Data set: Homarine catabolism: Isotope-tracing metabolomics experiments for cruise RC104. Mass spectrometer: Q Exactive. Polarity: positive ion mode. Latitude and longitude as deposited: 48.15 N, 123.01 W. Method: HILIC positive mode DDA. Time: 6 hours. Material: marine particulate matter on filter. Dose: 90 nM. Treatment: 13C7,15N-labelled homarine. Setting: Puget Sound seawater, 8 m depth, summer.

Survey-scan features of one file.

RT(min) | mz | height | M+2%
10.93 | 157.036 | 8.4e3 | -
10.95 | 167.087 | 5.1e4 | -
10.95 | 172.991 | 4.1e4 | -
10.95 | 166.090 | 4.0e4 | -
10.95 | 185.987 | 2.2e4 | -
10.95 | 157.987 | 2.1e4 | -
10.95 | 163.073 | 1.9e4 | -
10.95 | 164.077 | 1.8e4 | -
10.95 | 149.082 | 1.7e4 | -
10.95 | 234.108 | 1.3e4 | -
10.95 | 172.955 | 1.3e4 | -
10.95 | 193.134 | 1.2e4 | -
10.97 | 151.083 | 5.2e4 | -
10.97 | 134.081 | 3.1e4 | -
10.97 | 165.095 | 1.1e4 | -
10.97 | 96.045 | 8.2e3 | -
10.99 | 160.073 | 1.7e4 | -
10.99 | 166.083 | 1.5e4 | -
10.99 | 73.035 | 7.6e3 | -
10.99 | 65.027 | 7.5e3 | -
11.02 | 94.546 | 5.1e4 | -
11.02 | 199.014 | 4.0e4 | -
11.02 | 193.126 | 1.2e4 | -
11.02 | 823.067 | 9.5e3 | -
11.02 | 199.008 | 7.9e3 | -
11.02 | 184.181 | 7.7e3 | -
11.02 | 227.139 | 7.2e3 | -
11.02 | 290.269 | 6.6e3 | -
11.04 | 179.102 | 4.1e4 | -
11.04 | 174.087 | 3.2e4 | -
11.04 | 176.992 | 2.7e4 | -
11.04 | 103.077 | 1.4e4 | -
11.04 | 203.139 | 1.1e4 | -
11.04 | 150.086 | 1.1e4 | -
11.04 | 181.999 | 9.8e3 | -
11.06 | 170.958 | 6.3e4 | -
11.06 | 117.955 | 3.2e4 | -
11.06 | 95.050 | 3.0e4 | -
11.06 | 253.141 | 2.2e4 | -
11.06 | 133.968 | 1.9e4 | -
